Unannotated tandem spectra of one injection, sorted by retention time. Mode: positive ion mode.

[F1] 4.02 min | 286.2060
Mass | 84.0868 | 107.0545 | 111.1220 | 112.1156 | 119.0443 | 119.0521 | 121.0338 | 122.0588 | 125.0227 | 139.1130 | 140.1085 | 147.0440 | 147.0534 | 168.1186 | 169.0867 | 170.0916 | 171.0441 | 187.0590 | 187.0839 | 187.0930 | 204.0788 | 204.1040 | 223.0761 | 241.0903 | 244.1575 | 254.1296 | 259.0971 | 268.2206
norm. int. | 11 | 14 | 4 | 100 | 6 | 13 | 8 | 5 | 4 | 15 | 4 | 36 | 9 | 6 | 6 | 5 | 5 | 5 | 7 | 7 | 5 | 9 | 5 | 12 | 5 | 7 | 4 | 6

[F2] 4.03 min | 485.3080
Mass | 100.0562 | 114.0925 | 196.1707 | 209.1619 | 210.1439 | 210.1530 | 227.1775 | 228.1587 | 241.1561 | 241.1725 | 245.1852 | 323.2238 | 323.2430 | 324.2271 | 324.2551 | 336.2223 | 337.2148 | 340.2524 | 340.2675 | 341.2360 | 341.2490 | 342.2476 | 357.2824 | 358.2737 | 439.3306 | 449.3162 | 467.3204 | 468.2969
norm. int. | 11 | 63 | 18 | 12 | 29 | 100 | 23 | 19 | 11 | 13 | 16 | 13 | 23 | 12 | 12 | 15 | 51 | 29 | 18 | 34 | 88 | 13 | 11 | 38 | 11 | 11 | 31 | 15

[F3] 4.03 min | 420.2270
Mass | 81.0361 | 84.0804 | 84.0864 | 85.0296 | 126.0891 | 128.0745 | 144.1038 | 155.1336 | 172.0659 | 185.0836 | 192.1389 | 195.0629 | 213.0820 | 213.0986 | 213.1062 | 224.1062 | 229.1595 | 232.0997 | 254.0517 | 254.1326 | 270.1309 | 274.1392 | 288.1422 | 296.1360 | 305.1607 | 338.0687 | 349.0917 | 363.1976
norm. int. | 8 | 60 | 17 | 13 | 16 | 13 | 100 | 16 | 17 | 10 | 8 | 13 | 8 | 9 | 8 | 14 | 9 | 17 | 8 | 10 | 22 | 24 | 34 | 8 | 9 | 12 | 11 | 36

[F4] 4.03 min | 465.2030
Mass | 84.0852 | 121.0631 | 144.0689 | 163.0141 | 184.1417 | 201.9628 | 205.0681 | 205.1323 | 209.7574 | 223.1297 | 237.1611 | 258.1641 | 278.0193 | 286.1792 | 294.2018 | 304.1910 | 322.1104 | 336.1193 | 337.1914 | 360.1523 | 365.1285 | 369.1205 | 384.1355 | 394.2455 | 406.2794 | 419.2362 | 421.1899 | 448.2139
norm. int. | 35 | 17 | 18 | 18 | 18 | 21 | 21 | 26 | 17 | 31 | 23 | 21 | 19 | 18 | 21 | 21 | 19 | 17 | 23 | 19 | 22 | 17 | 24 | 21 | 100 | 29 | 20 | 21

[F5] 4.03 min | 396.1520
Mass | 107.0505 | 117.0795 | 119.0509 | 124.0733 | 136.0725 | 136.0791 | 137.0620 | 189.0783 | 193.0711 | 197.0988 | 213.0941 | 225.0867 | 225.0966 | 237.0909 | 237.1086 | 250.1170 | 255.0989 | 255.1181 | 256.1229 | 267.0917 | 272.1210 | 280.1545 | 314.0911 | 314.1084 | 343.1328 | 357.1705 | 379.1932 | 396.1567
norm. int. | 81 | 13 | 16 | 50 | 13 | 23 | 21 | 16 | 13 | 17 | 13 | 33 | 64 | 100 | 13 | 13 | 48 | 34 | 18 | 15 | 17 | 13 | 15 | 20 | 44 | 14 | 14 | 12

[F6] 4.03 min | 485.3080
Mass | 100.1125 | 114.0904 | 114.0968 | 196.1689 | 209.1735 | 210.1500 | 213.1911 | 224.1380 | 227.1791 | 228.1518 | 228.1647 | 241.1526 | 322.2540 | 323.2336 | 323.2435 | 333.0026 | 336.2241 | 337.2146 | 340.2619 | 340.2771 | 341.2443 | 358.2761 | 359.2780 | 365.1878 | 467.3257 | 468.3065 | 468.3286 | 469.3094
norm. int. | 12 | 24 | 12 | 32 | 10 | 68 | 13 | 11 | 17 | 11 | 30 | 13 | 17 | 31 | 12 | 9 | 11 | 33 | 48 | 10 | 100 | 21 | 18 | 9 | 31 | 28 | 33 | 13

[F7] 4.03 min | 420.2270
Mass | 84.0815 | 127.0375 | 144.0971 | 144.1043 | 145.1049 | 172.0591 | 187.0621 | 194.0710 | 199.1413 | 211.1307 | 217.1369 | 223.0432 | 224.1409 | 248.1181 | 258.1419 | 270.1258 | 270.1342 | 288.1478 | 289.1433 | 294.1620 | 308.1985 | 329.1600 | 339.1624 | 370.2147 | 376.2250 | 385.2412 | 402.1892 | 403.2788
norm. int. | 100 | 38 | 43 | 38 | 11 | 14 | 12 | 11 | 9 | 11 | 9 | 13 | 20 | 15 | 13 | 12 | 32 | 81 | 14 | 10 | 13 | 17 | 20 | 10 | 15 | 10 | 9 | 12

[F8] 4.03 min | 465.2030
Mass | 84.0804 | 110.1016 | 112.1167 | 124.1195 | 144.1016 | 145.1051 | 164.1100 | 192.1465 | 222.0320 | 236.9738 | 268.1899 | 281.1656 | 299.1364 | 340.1367 | 340.1584 | 349.1930 | 360.2816 | 367.1095 | 377.1436 | 394.2103 | 394.2256 | 403.2293 | 422.2154 | 423.2722 | 427.2000 | 429.2037 | 429.2264 | 447.1786
norm. int. | 56 | 64 | 59 | 47 | 70 | 56 | 63 | 45 | 56 | 51 | 51 | 48 | 47 | 73 | 47 | 42 | 45 | 47 | 42 | 55 | 100 | 45 | 84 | 51 | 55 | 67 | 79 | 45

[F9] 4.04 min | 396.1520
Mass | 107.0418 | 107.0499 | 119.0521 | 124.0777 | 136.0711 | 157.0546 | 166.0822 | 181.1137 | 189.0542 | 204.1351 | 209.0964 | 219.0822 | 221.1182 | 222.1082 | 225.0930 | 225.1010 | 226.0931 | 237.0933 | 238.0936 | 238.1066 | 254.1199 | 255.1014 | 289.1610 | 343.1254 | 343.1375 | 352.1906 | 378.1688 | 378.1871
norm. int. | 13 | 100 | 9 | 45 | 7 | 6 | 6 | 7 | 7 | 6 | 6 | 9 | 7 | 6 | 20 | 7 | 7 | 91 | 9 | 8 | 8 | 19 | 8 | 9 | 17 | 7 | 11 | 7

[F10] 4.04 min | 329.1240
Mass | 69.0461 | 91.0546 | 149.1101 | 151.1208 | 151.1281 | 167.1186 | 168.1259 | 231.1811 | 231.1909 | 247.0704 | 249.1962 | 250.1950 | 250.2075
norm. int. | 3 | 4 | 9 | 19 | 16 | 22 | 4 | 17 | 21 | 3 | 100 | 13 | 6

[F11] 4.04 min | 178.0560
Mass | 91.0539 | 107.0711 | 107.0765 | 117.0520 | 117.0579 | 118.0654 | 119.0670 | 134.0618 | 146.0611 | 147.0655 | 148.0411
norm. int. | 14 | 4 | 5 | 5 | 18 | 96 | 4 | 8 | 100 | 10 | 10

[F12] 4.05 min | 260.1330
Mass | 91.0585 | 95.0893 | 98.1014 | 118.0663 | 119.0481 | 121.0943 | 131.0538 | 134.0607 | 137.0582 | 146.0619 | 147.0637 | 149.0573 | 160.0831 | 161.0709 | 163.0708 | 165.0873 | 175.1405 | 178.0736 | 178.0892 | 178.1258 | 179.0831 | 179.0915 | 179.1143 | 187.1045 | 195.1314 | 196.0705
norm. int. | 7 | 4 | 3 | 6 | 7 | 4 | 3 | 5 | 3 | 100 | 17 | 4 | 4 | 4 | 5 | 7 | 4 | 3 | 19 | 11 | 3 | 7 | 3 | 5 | 3 | 6

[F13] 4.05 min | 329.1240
Mass | 149.1070 | 151.1228 | 167.1183 | 231.1850 | 232.1907 | 247.0755 | 249.1968 | 250.1987
norm. int. | 10 | 27 | 31 | 22 | 3 | 5 | 100 | 9

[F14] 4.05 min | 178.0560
Mass | 91.0546 | 91.0603 | 117.0583 | 118.0652 | 119.0696 | 126.0428 | 146.0622 | 146.9979 | 147.0637 | 148.0349 | 163.0676
norm. int. | 25 | 8 | 56 | 100 | 4 | 3 | 92 | 5 | 16 | 3 | 7

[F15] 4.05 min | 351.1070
Mass | 87.0556 | 108.0563 | 109.0739 | 112.1117 | 121.0601 | 149.0986 | 149.1143 | 151.1212 | 151.1302 | 172.1585 | 173.0976 | 173.1062 | 223.0677 | 231.1801 | 231.1920 | 232.1874 | 234.1125 | 238.1324 | 245.1644 | 269.0549 | 269.0660 | 270.0719 | 271.1793 | 284.1403 | 334.1435 | 335.1305 | 336.1443 | 336.1631
norm. int. | 12 | 29 | 11 | 12 | 14 | 21 | 100 | 45 | 12 | 11 | 24 | 75 | 11 | 34 | 75 | 12 | 11 | 16 | 19 | 75 | 53 | 29 | 11 | 16 | 20 | 13 | 67 | 12

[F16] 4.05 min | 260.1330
Mass | 81.0685 | 83.0579 | 83.0890 | 91.0527 | 103.0543 | 107.0528 | 120.0749 | 134.0516 | 136.0790 | 136.1119 | 136.9281 | 137.0620 | 143.0916 | 146.0562 | 146.0669 | 146.1187 | 147.0641 | 164.0792 | 165.0776 | 177.1110 | 178.0855 | 178.1230 | 179.0775 | 196.0965 | 200.1751 | 202.1304 | 215.1207 | 224.0736
norm. int. | 9 | 8 | 7 | 9 | 10 | 8 | 9 | 9 | 7 | 8 | 6 | 12 | 8 | 32 | 100 | 8 | 32 | 7 | 13 | 8 | 19 | 32 | 14 | 7 | 6 | 13 | 9 | 6

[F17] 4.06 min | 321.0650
Mass | 100.1132 | 110.0675 | 111.0781 | 112.1092 | 112.1160 | 125.0951 | 129.0507 | 129.0585 | 138.1346 | 143.0927 | 151.0456 | 151.1228 | 160.0816 | 177.1030 | 210.1886 | 211.0828 | 221.1235 | 221.1368 | 230.1131 | 238.1813 | 239.1325 | 275.1244 | 276.1968 | 278.2314 | 303.2190 | 304.1895 | 304.2047 | 314.0845
norm. int. | 100 | 12 | 34 | 21 | 46 | 15 | 18 | 19 | 13 | 15 | 24 | 13 | 20 | 16 | 28 | 15 | 39 | 20 | 13 | 13 | 30 | 16 | 16 | 12 | 21 | 17 | 12 | 15

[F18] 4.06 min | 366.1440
Mass | 100.1166 | 105.0342 | 106.0406 | 107.0497 | 112.1119 | 119.0460 | 126.0530 | 136.0768 | 137.0570 | 138.0663 | 169.1009 | 169.1101 | 178.1234 | 179.1227 | 197.0968 | 197.1066 | 197.9879 | 207.0826 | 208.1291 | 210.0659 | 213.0934 | 225.0904 | 226.1470 | 266.1125 | 266.1313 | 294.1531 | 336.2264 | 348.1838
norm. int. | 10 | 25 | 8 | 39 | 9 | 11 | 17 | 11 | 12 | 11 | 30 | 13 | 9 | 8 | 35 | 25 | 12 | 12 | 13 | 8 | 72 | 100 | 13 | 7 | 22 | 31 | 10 | 29

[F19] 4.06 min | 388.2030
Mass | 84.0808 | 86.0599 | 97.0658 | 109.0324 | 126.0974 | 132.0885 | 139.0358 | 144.1023 | 181.9803 | 188.0676 | 195.1199 | 226.0833 | 243.0183 | 246.1338 | 246.1421 | 261.1285 | 263.1563 | 265.0705 | 273.1394 | 288.1442 | 290.1438 | 299.0633 | 306.1512 | 326.1187 | 345.2177 | 353.2510 | 359.1326 | 371.1581
norm. int. | 100 | 5 | 3 | 11 | 9 | 4 | 4 | 15 | 5 | 5 | 4 | 5 | 4 | 7 | 5 | 8 | 4 | 4 | 4 | 19 | 6 | 5 | 6 | 10 | 4 | 4 | 4 | 5

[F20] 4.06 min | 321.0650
Mass | 53.0399 | 97.0726 | 98.0738 | 100.1107 | 107.0493 | 111.0759 | 112.0861 | 122.0558 | 134.0962 | 141.0678 | 156.0896 | 162.0580 | 167.0871 | 177.0990 | 178.1201 | 179.0770 | 193.1028 | 212.0693 | 223.0449 | 223.1556 | 234.0277 | 252.1331 | 255.1404 | 275.1836 | 278.1088 | 279.0966 | 303.1742 | 304.1422
norm. int. | 26 | 25 | 24 | 81 | 36 | 32 | 37 | 23 | 23 | 41 | 59 | 29 | 30 | 22 | 19 | 34 | 36 | 22 | 33 | 100 | 23 | 22 | 19 | 21 | 22 | 40 | 41 | 22

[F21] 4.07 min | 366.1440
Mass | 107.0458 | 107.0522 | 119.0487 | 121.0636 | 137.0626 | 137.0703 | 169.1015 | 178.1244 | 197.0965 | 197.1105 | 208.1313 | 208.1414 | 213.0927 | 219.0514 | 225.0914 | 226.0974 | 226.1386 | 226.1504 | 237.1013 | 246.2128 | 266.0996 | 282.1312 | 294.1465 | 294.1630 | 336.2338 | 348.1574 | 348.1823 | 348.2055
norm. int. | 39 | 22 | 47 | 11 | 15 | 17 | 12 | 22 | 12 | 20 | 20 | 17 | 74 | 12 | 100 | 13 | 11 | 10 | 11 | 11 | 15 | 14 | 18 | 11 | 11 | 13 | 75 | 11

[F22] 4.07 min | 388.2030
Mass | 84.0772 | 84.0842 | 85.0811 | 91.0591 | 96.0779 | 136.0397 | 144.1039 | 145.1092 | 149.0258 | 154.0912 | 185.0656 | 205.0804 | 208.0879 | 229.0721 | 240.0857 | 243.1192 | 246.1297 | 253.0870 | 263.1667 | 270.1358 | 272.1572 | 288.1404 | 307.1654 | 343.1765 | 352.1450 | 357.1964 | 371.1912 | 371.2217
norm. int. | 18 | 78 | 13 | 14 | 11 | 11 | 100 | 16 | 20 | 24 | 34 | 22 | 20 | 12 | 11 | 13 | 14 | 11 | 19 | 26 | 15 | 16 | 11 | 15 | 20 | 12 | 11 | 30

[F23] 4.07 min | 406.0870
Mass | 94.0301 | 122.0240 | 140.0337 | 149.0225 | 149.0324 | 207.0698
norm. int. | 14 | 100 | 36 | 19 | 5 | 9

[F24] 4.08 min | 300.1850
Mass | 95.0840 | 97.1049 | 107.0471 | 110.0591 | 110.0732 | 119.0850 | 119.0916 | 123.0820 | 132.0618 | 135.0840 | 137.0978 | 140.1073 | 141.1159 | 154.1232 | 158.1178 | 182.1159 | 183.1239 | 188.0779 | 201.0682 | 201.0780 | 218.0801 | 218.0921 | 218.1402 | 219.0752 | 240.1909 | 240.2036 | 241.2042 | 286.0547
norm. int. | 14 | 10 | 4 | 3 | 6 | 7 | 5 | 4 | 6 | 5 | 3 | 42 | 6 | 4 | 100 | 7 | 3 | 3 | 11 | 4 | 9 | 3 | 15 | 9 | 18 | 16 | 11 | 6

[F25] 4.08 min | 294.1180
Mass | 107.0508 | 113.0829 | 126.0938 | 134.1027 | 144.0921 | 145.0616 | 145.0705 | 157.0634 | 157.0790 | 159.0894 | 172.0723 | 172.0840 | 172.1085 | 186.1122 | 188.1077 | 189.0950 | 199.9907 | 200.1030 | 200.1118 | 201.1111 | 213.1211 | 231.0908 | 250.1291 | 251.1051 | 252.1093 | 259.1820 | 276.1945 | 277.1908
norm. int. | 53 | 13 | 10 | 14 | 9 | 23 | 19 | 78 | 15 | 9 | 13 | 20 | 9 | 19 | 9 | 15 | 19 | 100 | 62 | 16 | 18 | 12 | 13 | 30 | 13 | 23 | 10 | 57

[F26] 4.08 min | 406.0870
Mass | 94.0304 | 94.0364 | 122.0236 | 123.0280 | 123.0364 | 140.0359 | 149.0233 | 207.0656
norm. int. | 20 | 5 | 100 | 5 | 4 | 60 | 13 | 26

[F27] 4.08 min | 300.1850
Mass | 81.0702 | 95.0840 | 95.0914 | 98.1012 | 100.0421 | 118.0710 | 119.0835 | 121.1102 | 133.1002 | 137.0957 | 140.1062 | 140.1154 | 141.1131 | 154.1247 | 157.0981 | 158.1148 | 158.1250 | 159.1218 | 177.0578 | 182.1105 | 188.0226 | 195.1285 | 201.0614 | 218.1349 | 219.0727 | 240.1219 | 240.1965 | 241.1997
norm. int. | 8 | 12 | 6 | 6 | 9 | 7 | 7 | 13 | 6 | 10 | 48 | 14 | 7 | 10 | 8 | 88 | 63 | 22 | 7 | 8 | 6 | 7 | 12 | 17 | 11 | 7 | 100 | 8

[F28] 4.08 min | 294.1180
Mass | 83.0865 | 107.0509 | 108.0520 | 112.1106 | 119.0537 | 126.0885 | 144.0835 | 145.0599 | 145.0688 | 154.0016 | 156.0893 | 157.0657 | 157.0868 | 158.0687 | 167.0814 | 172.0751 | 172.1127 | 188.1092 | 200.1077 | 201.1100 | 205.1111 | 210.0630 | 213.1112 | 214.1318 | 234.1942 | 251.1100 | 259.1824 | 277.1925
norm. int. | 8 | 41 | 7 | 9 | 10 | 6 | 6 | 6 | 20 | 7 | 7 | 62 | 7 | 11 | 7 | 9 | 12 | 9 | 100 | 16 | 7 | 7 | 6 | 8 | 7 | 17 | 39 | 37

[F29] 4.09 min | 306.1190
Mass | 80.0491 | 107.0467 | 107.0522 | 155.0845 | 157.0655 | 169.1045 | 171.0795 | 171.0967 | 171.1067 | 172.1096 | 181.0614 | 182.0943 | 183.0807 | 183.0910 | 184.0823 | 184.1104 | 197.0948 | 198.0925 | 199.1003 | 200.1055 | 212.1102 | 226.1998 | 235.1059 | 260.1164 | 277.1159 | 277.1264 | 278.1519 | 289.1560
norm. int. | 48 | 50 | 55 | 19 | 17 | 13 | 14 | 13 | 31 | 20 | 14 | 20 | 23 | 15 | 23 | 17 | 26 | 100 | 98 | 85 | 42 | 14 | 15 | 15 | 15 | 16 | 15 | 14

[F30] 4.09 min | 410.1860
Mass | 86.0643 | 107.0461 | 112.1082 | 112.1156 | 113.1156 | 113.1241 | 116.0613 | 127.0372 | 138.0855 | 139.0823 | 139.1015 | 144.1024 | 144.1092 | 145.0533 | 149.0302 | 169.0513 | 172.1349 | 180.1123 | 187.0533 | 188.0666 | 210.1478 | 225.0883 | 270.1439 | 280.1534 | 280.1682 | 298.1702 | 316.1714 | 316.1873
norm. int. | 12 | 15 | 55 | 100 | 19 | 21 | 14 | 30 | 13 | 32 | 20 | 11 | 11 | 22 | 13 | 24 | 69 | 12 | 15 | 13 | 14 | 13 | 17 | 37 | 20 | 11 | 12 | 50

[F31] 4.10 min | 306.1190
Mass | 80.0484 | 80.0538 | 81.0564 | 107.0498 | 154.0832 | 155.0840 | 157.0652 | 169.0925 | 170.0950 | 171.1122 | 172.1130 | 179.0842 | 182.0744 | 182.0960 | 183.0790 | 184.0735 | 184.0852 | 184.1087 | 185.0881 | 197.0947 | 198.0876 | 198.0986 | 199.0998 | 200.1061 | 224.1855 | 277.1198 | 277.1380 | 278.1661
norm. int. | 39 | 13 | 10 | 89 | 12 | 19 | 12 | 10 | 15 | 9 | 10 | 9 | 12 | 15 | 23 | 8 | 12 | 11 | 20 | 24 | 35 | 22 | 100 | 52 | 9 | 10 | 11 | 10

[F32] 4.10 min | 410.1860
Mass | 77.0437 | 84.0846 | 98.0357 | 107.0482 | 108.0827 | 109.0303 | 112.1128 | 112.1221 | 127.0376 | 127.0443 | 137.0970 | 144.1058 | 145.0528 | 172.1338 | 187.0633 | 205.0767 | 212.1220 | 237.0891 | 247.9456 | 253.0881 | 269.2003 | 280.1577 | 297.0256 | 298.1688 | 316.1692 | 316.1789 | 329.1309 | 343.1318
norm. int. | 15 | 29 | 11 | 11 | 15 | 17 | 100 | 33 | 21 | 12 | 10 | 14 | 15 | 53 | 27 | 11 | 15 | 21 | 12 | 19 | 10 | 10 | 11 | 11 | 24 | 23 | 10 | 22

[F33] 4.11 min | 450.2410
Mass | 84.0754 | 84.0823 | 107.0573 | 112.1173 | 114.0925 | 138.0620 | 149.0243 | 176.0741 | 187.1223 | 194.1341 | 203.8602 | 207.0751 | 238.1041 | 252.1299 | 273.0969 | 288.1446 | 289.1493 | 323.1726 | 335.2002 | 344.9029 | 361.2202 | 372.1743 | 388.2731 | 389.0837 | 393.2620 | 432.1916 | 433.2321 | 441.7783
norm. int. | 25 | 33 | 17 | 40 | 20 | 20 | 19 | 18 | 28 | 20 | 22 | 35 | 22 | 17 | 25 | 100 | 28 | 18 | 15 | 47 | 17 | 23 | 19 | 17 | 19 | 17 | 18 | 18

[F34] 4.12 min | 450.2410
Mass | 84.0787 | 84.0846 | 121.0336 | 144.1024 | 149.0222 | 149.0326 | 154.0861 | 185.0460 | 207.0669 | 208.0672 | 208.1397 | 218.0969 | 230.1184 | 241.0972 | 288.1373 | 288.1528 | 289.1463 | 294.0549 | 294.1789 | 336.2248 | 342.0968 | 352.6822 | 362.1459 | 379.1633 | 396.7305 | 422.3214 | 433.2026 | 433.2821
norm. int. | 39 | 22 | 20 | 40 | 74 | 14 | 13 | 16 | 67 | 35 | 14 | 14 | 13 | 14 | 24 | 100 | 20 | 15 | 26 | 16 | 13 | 29 | 17 | 31 | 25 | 21 | 18 | 17

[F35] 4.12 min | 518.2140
Mass | 89.0649 | 99.0476 | 107.0461 | 112.1124 | 113.1137 | 113.1182 | 133.0846 | 139.0704 | 150.0946 | 162.1086 | 177.1124 | 213.0686 | 217.1543 | 218.1006 | 226.1270 | 241.0879 | 251.1755 | 257.0682 | 285.0899 | 287.1743 | 308.1675 | 350.0786 | 356.1876 | 360.2426 | 368.2190 | 375.2203 | 380.7469 | 496.1412
norm. int. | 9 | 3 | 4 | 100 | 13 | 6 | 9 | 4 | 4 | 3 | 5 | 8 | 4 | 5 | 4 | 4 | 9 | 7 | 3 | 4 | 4 | 3 | 5 | 6 | 4 | 3 | 9 | 4

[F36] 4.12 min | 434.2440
Mass | 84.0809 | 84.0900 | 85.0314 | 85.0874 | 86.0953 | 98.0964 | 121.0639 | 126.0941 | 127.0372 | 144.1020 | 144.1108 | 151.1068 | 188.0451 | 192.1058 | 209.1687 | 215.1154 | 246.1443 | 249.1703 | 266.7803 | 270.1411 | 272.1911 | 288.1389 | 288.1555 | 289.1524 | 380.2651 | 416.1687 | 416.1925 | 434.2430
norm. int. | 78 | 20 | 12 | 17 | 15 | 12 | 13 | 15 | 12 | 100 | 24 | 20 | 18 | 14 | 21 | 15 | 19 | 17 | 13 | 23 | 17 | 54 | 24 | 37 | 15 | 17 | 19 | 13

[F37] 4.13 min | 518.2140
Mass | 83.0896 | 89.0614 | 112.1124 | 113.1133 | 113.1201 | 119.0550 | 121.0625 | 133.0869 | 177.1120 | 208.0977 | 213.0736 | 242.1427 | 260.1173 | 304.1554 | 356.1899 | 364.1953 | 408.2361 | 437.2738 | 441.4137 | 461.2778 | 473.1374
norm. int. | 9 | 12 | 100 | 4 | 5 | 4 | 4 | 11 | 3 | 3 | 7 | 4 | 11 | 4 | 8 | 5 | 4 | 3 | 3 | 8 | 6

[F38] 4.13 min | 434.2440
Mass | 84.0809 | 109.0288 | 111.1193 | 120.0830 | 126.0918 | 127.0397 | 142.0866 | 144.1022 | 145.0532 | 169.0470 | 180.1366 | 187.0585 | 209.1630 | 225.1038 | 238.1821 | 246.1369 | 270.1327 | 270.1400 | 288.1378 | 288.1499 | 289.1458 | 320.1409 | 322.2608 | 349.1459 | 410.1366 | 416.2110 | 417.1419 | 417.1812
norm. int. | 55 | 7 | 11 | 7 | 9 | 9 | 12 | 77 | 11 | 7 | 8 | 14 | 18 | 9 | 7 | 9 | 21 | 13 | 25 | 100 | 12 | 14 | 7 | 13 | 13 | 8 | 10 | 14

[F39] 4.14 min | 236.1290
Mass | 84.0839 | 106.0651 | 107.0494 | 107.0696 | 107.0772 | 110.0976 | 120.0810 | 122.0574 | 130.0740 | 133.0943 | 135.0926 | 142.0641 | 143.0714 | 143.0805 | 146.0984 | 147.1092 | 150.9634 | 163.1309 | 177.0575 | 190.1544 | 190.1637 | 190.1769 | 194.0747 | 207.0953 | 218.1502 | 218.1600 | 219.1646 | 220.1117
norm. int. | 7 | 84 | 60 | 14 | 20 | 12 | 43 | 14 | 11 | 11 | 13 | 7 | 16 | 9 | 21 | 8 | 15 | 8 | 10 | 15 | 15 | 7 | 10 | 8 | 95 | 100 | 42 | 8

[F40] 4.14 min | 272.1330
Mass | 77.0424 | 91.0523 | 105.0719 | 111.0378 | 111.0450 | 119.0457 | 119.0569 | 120.0541 | 133.0650 | 135.0845 | 137.0670 | 157.1134 | 165.0659 | 166.0806 | 167.0850 | 171.0847 | 173.0739 | 181.1013 | 184.0834 | 197.0556 | 199.1117 | 209.1011 | 210.0995 | 212.0876 | 227.1091 | 228.1063 | 228.1240 | 254.2086
norm. int. | 6 | 7 | 12 | 6 | 7 | 9 | 6 | 8 | 19 | 6 | 6 | 6 | 6 | 24 | 7 | 9 | 14 | 9 | 9 | 6 | 34 | 21 | 8 | 6 | 100 | 9 | 8 | 7

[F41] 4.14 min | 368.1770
Mass | 70.0671 | 107.0476 | 107.0543 | 110.1031 | 112.1138 | 125.0581 | 142.1229 | 144.0708 | 178.1130 | 178.1234 | 178.1327 | 213.0899 | 226.1440 | 226.1593 | 227.1492 | 229.1142 | 244.1547 | 245.1548 | 318.1566 | 321.2206 | 327.1406 | 332.1876 | 350.1928 | 354.1139
norm. int. | 3 | 16 | 16 | 3 | 8 | 3 | 3 | 5 | 3 | 16 | 7 | 3 | 28 | 5 | 9 | 4 | 100 | 11 | 4 | 3 | 6 | 12 | 6 | 4

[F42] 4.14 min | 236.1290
Mass | 97.0798 | 106.0672 | 107.0484 | 108.0759 | 110.9778 | 115.0525 | 120.0821 | 120.0898 | 130.0634 | 130.0684 | 132.0843 | 133.0980 | 135.0884 | 136.0393 | 143.0731 | 143.0806 | 146.1010 | 148.1143 | 150.0669 | 159.0516 | 167.0762 | 177.0935 | 190.1580 | 193.0770 | 194.0807 | 206.0984 | 218.1519 | 219.1640
norm. int. | 12 | 88 | 85 | 8 | 9 | 8 | 9 | 8 | 32 | 14 | 13 | 16 | 11 | 10 | 11 | 9 | 17 | 11 | 13 | 10 | 20 | 9 | 34 | 9 | 8 | 16 | 100 | 17

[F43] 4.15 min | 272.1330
Mass | 83.0911 | 86.0703 | 105.0705 | 106.0707 | 107.0105 | 107.0504 | 111.0432 | 119.0494 | 121.0686 | 133.0677 | 143.0856 | 166.0717 | 166.0815 | 180.0954 | 181.1066 | 182.1150 | 184.0901 | 191.1288 | 196.0911 | 199.1189 | 202.0403 | 209.0989 | 212.0778 | 213.0085 | 227.0953 | 227.1064 | 227.1216 | 272.1344
norm. int. | 22 | 11 | 19 | 19 | 11 | 18 | 17 | 26 | 14 | 48 | 17 | 14 | 20 | 12 | 10 | 11 | 14 | 17 | 27 | 33 | 18 | 36 | 11 | 15 | 34 | 100 | 42 | 24

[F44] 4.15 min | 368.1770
Mass | 77.0420 | 85.0341 | 96.0448 | 96.0492 | 100.0463 | 107.0445 | 107.0501 | 139.0761 | 144.0640 | 145.0720 | 161.1047 | 178.1243 | 179.1242 | 191.0308 | 226.1454 | 232.1434 | 244.1541 | 245.1536 | 261.7620 | 262.1580 | 262.1689 | 269.1219 | 286.1018 | 286.1142 | 287.1093 | 309.2213 | 350.2107 | 368.1788
norm. int. | 4 | 4 | 14 | 5 | 4 | 19 | 10 | 4 | 7 | 3 | 11 | 20 | 8 | 4 | 60 | 4 | 100 | 5 | 3 | 4 | 8 | 5 | 8 | 3 | 6 | 4 | 4 | 16

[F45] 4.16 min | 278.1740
Mass | 91.0546 | 146.0570 | 186.1496 | 201.0472
norm. int. | 49 | 3 | 17 | 100

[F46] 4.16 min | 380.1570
Mass | 107.0506 | 107.0562 | 119.0533 | 137.0589 | 150.0994 | 157.0711 | 167.0970 | 173.0619 | 197.0883 | 197.0994 | 198.1033 | 213.0903 | 213.1033 | 218.1195 | 225.0910 | 226.0954 | 246.1191 | 248.1009 | 249.1483 | 256.1320 | 257.1386 | 264.1266 | 299.1430 | 306.1229 | 330.1589 | 345.1466 | 345.1657 | 363.1593
norm. int. | 46 | 15 | 10 | 9 | 11 | 13 | 13 | 11 | 15 | 11 | 10 | 27 | 8 | 11 | 100 | 28 | 10 | 8 | 7 | 47 | 27 | 10 | 9 | 11 | 9 | 19 | 12 | 11

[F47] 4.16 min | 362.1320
Mass | 107.0500 | 112.1140 | 113.0600 | 118.9924 | 119.0509 | 124.0359 | 132.0685 | 140.1068 | 148.0845 | 149.0206 | 159.0735 | 173.0496 | 213.0941 | 214.0961 | 215.0776 | 237.0835 | 256.1123 | 257.1509 | 263.1024 | 265.1439 | 280.1685 | 283.1577 | 302.1094 | 317.2157 | 344.1522 | 344.1838 | 344.2053 | 345.1498
norm. int. | 4 | 12 | 4 | 4 | 100 | 4 | 45 | 6 | 12 | 5 | 5 | 4 | 68 | 6 | 5 | 5 | 5 | 4 | 4 | 5 | 4 | 6 | 12 | 4 | 4 | 13 | 8 | 5

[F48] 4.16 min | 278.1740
Mass | 91.0545 | 186.1484 | 201.0459
norm. int. | 29 | 5 | 100

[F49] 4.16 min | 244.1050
Mass | 69.0497 | 77.0399 | 79.0594 | 91.0543 | 93.0694 | 96.0432 | 97.0294 | 97.1038 | 98.0555 | 99.0466 | 107.0495 | 108.0490 | 120.0830 | 121.0629 | 121.0717 | 122.0685 | 125.0940 | 131.0521 | 157.1023 | 162.0909 | 172.1045 | 173.1204 | 183.0401 | 183.1088 | 185.1203 | 199.1572 | 201.1035 | 226.1283
norm. int. | 3 | 17 | 9 | 5 | 8 | 3 | 4 | 4 | 3 | 10 | 89 | 9 | 14 | 100 | 50 | 8 | 3 | 3 | 8 | 5 | 4 | 3 | 5 | 5 | 3 | 4 | 4 | 7

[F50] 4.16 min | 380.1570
Mass | 107.0486 | 121.0438 | 121.0950 | 122.0559 | 127.0796 | 137.0656 | 149.0365 | 179.1271 | 197.0963 | 198.1018 | 213.0954 | 217.0942 | 219.9842 | 225.0872 | 225.0953 | 226.0939 | 256.1374 | 260.0105 | 309.2167 | 335.1963 | 345.1481 | 350.2261 | 352.0926 | 362.1448 | 362.1750 | 363.1505 | 363.1649 | 363.1765
norm. int. | 37 | 12 | 14 | 13 | 13 | 23 | 23 | 14 | 27 | 21 | 76 | 14 | 35 | 40 | 92 | 33 | 100 | 12 | 13 | 13 | 36 | 23 | 20 | 14 | 26 | 15 | 19 | 18

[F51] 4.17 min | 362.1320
Mass | 83.0889 | 87.0426 | 91.0628 | 107.0918 | 114.0879 | 119.0443 | 119.0532 | 132.0684 | 149.0215 | 151.0369 | 204.1040 | 213.0894 | 213.1011 | 214.1050 | 224.0008 | 225.0895 | 234.1642 | 264.0706 | 264.1172 | 265.1566 | 281.1485 | 283.1638 | 283.1751 | 302.2360 | 334.1606 | 344.1881 | 345.1827 | 345.1947
norm. int. | 11 | 14 | 11 | 11 | 14 | 50 | 100 | 38 | 13 | 13 | 12 | 86 | 22 | 16 | 11 | 12 | 12 | 11 | 13 | 13 | 11 | 18 | 12 | 15 | 14 | 44 | 15 | 15

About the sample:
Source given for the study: cover crops
Preparation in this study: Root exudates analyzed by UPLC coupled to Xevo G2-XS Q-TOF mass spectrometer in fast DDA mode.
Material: root exudate
Dataset: CoverCrop RootExudates LCMS/MS DDA
Tags: cover crops
